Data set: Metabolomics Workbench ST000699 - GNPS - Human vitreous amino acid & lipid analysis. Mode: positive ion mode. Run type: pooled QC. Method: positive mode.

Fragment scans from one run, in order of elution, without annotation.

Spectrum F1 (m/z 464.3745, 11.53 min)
74.0987 [100] | 88.1103 [22] | 149.0264 [29] | 343.0294 [59] | 447.1211 [78] | 447.3568 [11]

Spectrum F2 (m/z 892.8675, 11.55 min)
369.3506 [13] | 549.4992 [7] | 575.3814 [13] | 591.5690 [25] | 593.5872 [68] | 605.5385 [14] | 619.5860 [39] | 619.6117 [33] | 621.6116 [11] | 621.6380 [5] | 647.6339 [6] | 827.6520 [29] | 845.7046 [5] | 857.6960 [19] | 857.7299 [13] | 875.7217 [8] | 875.8510 [27] | 892.8591 [100]

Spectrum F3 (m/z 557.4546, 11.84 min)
59.0617 [24] | 59.0737 [6] | 167.1527 [5] | 396.2860 [3] | 413.2695 [6] | 479.2446 [9] | 496.9490 [12] | 557.4536 [100]

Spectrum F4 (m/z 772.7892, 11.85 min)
97.1005 [3] | 111.1174 [4] | 139.1492 [2] | 167.1799 [2] | 181.1969 [2] | 209.2282 [2] | 279.2290 [4] | 298.2745 [2] | 475.5264 [41] | 492.5510 [7] | 517.4978 [2] | 571.6175 [4] | 643.6376 [8] | 657.6479 [3] | 737.5127 [4] | 755.5327 [6] | 755.7612 [84] | 772.7896 [100]

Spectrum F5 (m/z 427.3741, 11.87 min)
88.1156 [9] | 102.1282 [16] | 104.9961 [9] | 121.1020 [5] | 128.9505 [6] | 185.1198 [26] | 203.1225 [8] | 262.9816 [47] | 306.9406 [9] | 306.9727 [5] | 307.1187 [5] | 322.9403 [6] | 323.0265 [8] | 344.9851 [100] | 366.9725 [14] | 367.1902 [13] | 410.3327 [5] | 427.3796 [26]

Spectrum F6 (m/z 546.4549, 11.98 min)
127.1114 [6] | 155.1420 [6] | 156.1457 [4] | 327.2542 [6] | 328.2551 [8] | 329.2532 [10] | 355.2831 [36] | 356.2868 [82] | 357.2279 [6] | 357.2906 [100] | 383.3161 [10] | 384.3174 [43] | 385.2609 [18] | 385.3202 [77] | 413.2961 [6] | 427.3033 [19] | 511.3625 [7] | 529.3741 [15]

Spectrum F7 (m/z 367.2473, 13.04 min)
88.1130 [11] | 89.1160 [3] | 202.0506 [1] | 220.9702 [12] | 222.9809 [1] | 223.9760 [1] | 247.0064 [2] | 247.0298 [1] | 263.0179 [15] | 265.9905 [4] | 278.9680 [1] | 279.0926 [5] | 280.0951 [14] | 281.0242 [2] | 306.9305 [4] | 307.0060 [3] | 307.0202 [2] | 367.2451 [100]

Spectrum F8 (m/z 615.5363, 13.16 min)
88.1132 [46] | 89.1170 [8] | 266.9980 [11] | 267.9977 [8] | 282.0081 [16] | 314.2784 [6] | 355.2862 [7] | 413.2677 [11] | 454.3909 [10] | 552.3163 [10] | 555.2605 [6] | 564.3444 [22] | 580.3611 [16] | 580.3863 [19] | 580.5408 [35] | 598.3808 [9] | 598.4019 [7] | 615.5298 [100]

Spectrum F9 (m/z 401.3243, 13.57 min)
59.0627 [34] | 88.1128 [83] | 89.1161 [30] | 98.9759 [8] | 214.9552 [8] | 220.9285 [11] | 256.9625 [8] | 280.9310 [100] | 296.9616 [38] | 298.9420 [24] | 338.9680 [10] | 340.9412 [8] | 340.9847 [26] | 341.0147 [6] | 341.0904 [26] | 365.3222 [6] | 383.3091 [13] | 383.3286 [31]

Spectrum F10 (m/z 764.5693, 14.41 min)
88.1148 [2] | 102.1280 [13] | 413.2613 [2] | 579.5340 [27] | 616.1813 [3] | 617.1746 [10] | 764.5692 [100]

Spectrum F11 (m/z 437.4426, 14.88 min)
88.1132 [100] | 149.0233 [6] | 256.9636 [95] | 274.9728 [31] | 316.9086 [3] | 316.9874 [10] | 317.0292 [3] | 334.9982 [3] | 350.3411 [13] | 377.0419 [15] | 377.1173 [6] | 377.1846 [10] | 377.2060 [6] | 377.2454 [21] | 396.2862 [5] | 396.3038 [4] | 420.3146 [13] | 437.4430 [36]

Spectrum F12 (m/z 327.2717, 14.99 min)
57.0724 [12] | 88.1134 [2] | 98.9857 [2] | 109.1025 [3] | 127.1119 [14] | 152.0616 [4] | 153.0707 [3] | 215.0248 [5] | 224.9783 [51] | 233.0383 [3] | 251.0471 [3] | 265.9949 [2] | 266.9885 [100]

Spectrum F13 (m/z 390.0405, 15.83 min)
57.0731 [3] | 127.1118 [4] | 155.1434 [4] | 201.1494 [25] | 229.1431 [4] | 229.1793 [27] | 271.9388 [3] | 294.9156 [3] | 304.9718 [2] | 329.8991 [5] | 346.0262 [3] | 349.0602 [3] | 355.0672 [5] | 355.2108 [3] | 355.2844 [100] | 373.2895 [3]

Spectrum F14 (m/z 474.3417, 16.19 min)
88.1133 [5] | 102.1273 [5] | 127.1117 [7] | 201.1472 [12] | 285.1693 [5] | 285.2030 [4] | 295.2004 [3] | 299.2212 [8] | 313.2013 [29] | 313.2379 [16] | 313.2725 [25] | 327.2526 [26] | 341.2280 [3] | 355.2849 [13] | 377.3245 [11] | 414.2692 [21] | 439.3772 [100] | 474.3419 [72]

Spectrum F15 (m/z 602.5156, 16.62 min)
88.1132 [55] | 102.1296 [7] | 103.1312 [3] | 212.1177 [1] | 217.1254 [5] | 328.2552 [5] | 355.2823 [2] | 412.3612 [3] | 427.3056 [2] | 439.3804 [3] | 440.3916 [10] | 441.3148 [3] | 441.3322 [2] | 441.3817 [15] | 483.3721 [3] | 525.1987 [6] | 537.2547 [3] | 602.5178 [100]

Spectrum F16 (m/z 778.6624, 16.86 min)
221.0479 [11] | 237.0424 [8] | 239.0578 [3] | 461.2987 [3] | 473.3293 [17] | 479.3000 [3] | 489.3227 [2] | 491.3409 [17] | 507.3369 [3] | 725.6088 [7] | 743.6201 [100] | 761.6323 [25] | 778.6553 [78]

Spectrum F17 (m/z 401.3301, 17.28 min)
59.0629 [27] | 88.1130 [73] | 89.1168 [28] | 98.9757 [15] | 229.1708 [19] | 236.9337 [19] | 255.9812 [13] | 258.9620 [12] | 280.9298 [100] | 296.9577 [57] | 298.9401 [52] | 340.9749 [77] | 341.0844 [16] | 341.0962 [21] | 341.9378 [12] | 357.0161 [13] | 365.3194 [12] | 383.3232 [54]

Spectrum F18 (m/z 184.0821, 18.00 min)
82.9989 [100] | 101.0089 [93] | 111.0037 [7] | 119.0183 [21] | 124.0246 [54] | 125.0262 [7] | 125.1092 [6] | 142.0372 [22] | 142.9348 [3] | 143.0198 [19] | 143.0542 [46] | 161.0338 [14] | 161.0655 [27] | 166.1027 [8] | 166.1383 [5] | 166.9496 [3] | 169.1983 [3] | 184.0808 [22]

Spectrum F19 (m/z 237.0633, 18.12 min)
54.9888 [2] | 56.9680 [3] | 98.9758 [100] | 99.9844 [2] | 116.9867 [6] | 136.9238 [2] | 158.9957 [63] | 159.0316 [15] | 177.0074 [11] | 177.0423 [7] | 177.9483 [4] | 195.0351 [2] | 195.9596 [3] | 219.0171 [6] | 219.0513 [6]

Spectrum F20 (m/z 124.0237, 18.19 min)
64.0178 [43] | 64.9249 [18] | 64.9303 [51] | 78.0387 [17] | 79.0581 [6] | 81.0558 [6] | 82.0570 [11] | 82.9983 [60] | 101.0069 [40] | 101.0157 [30] | 105.9526 [71] | 109.0709 [33] | 124.0228 [100]

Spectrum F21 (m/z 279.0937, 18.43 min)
98.9758 [100] | 116.9856 [5] | 136.9215 [2] | 149.0231 [21] | 158.9959 [89] | 159.0315 [20] | 177.0074 [19] | 177.0445 [5] | 201.0447 [17] | 205.0824 [2] | 219.0171 [20] | 219.0532 [19] | 219.0905 [3] | 237.0230 [3] | 237.0641 [3] | 260.9613 [3] | 279.0930 [41]

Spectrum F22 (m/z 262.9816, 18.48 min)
82.9985 [15] | 98.9762 [8] | 101.0096 [52] | 102.9677 [6] | 104.9923 [57] | 119.0230 [16] | 143.0183 [51] | 143.0546 [34] | 161.0323 [17] | 161.0640 [17] | 162.0029 [20] | 180.9806 [16] | 184.9917 [9] | 203.0382 [24] | 203.0756 [30] | 203.1128 [13] | 222.0184 [8] | 262.9795 [100]
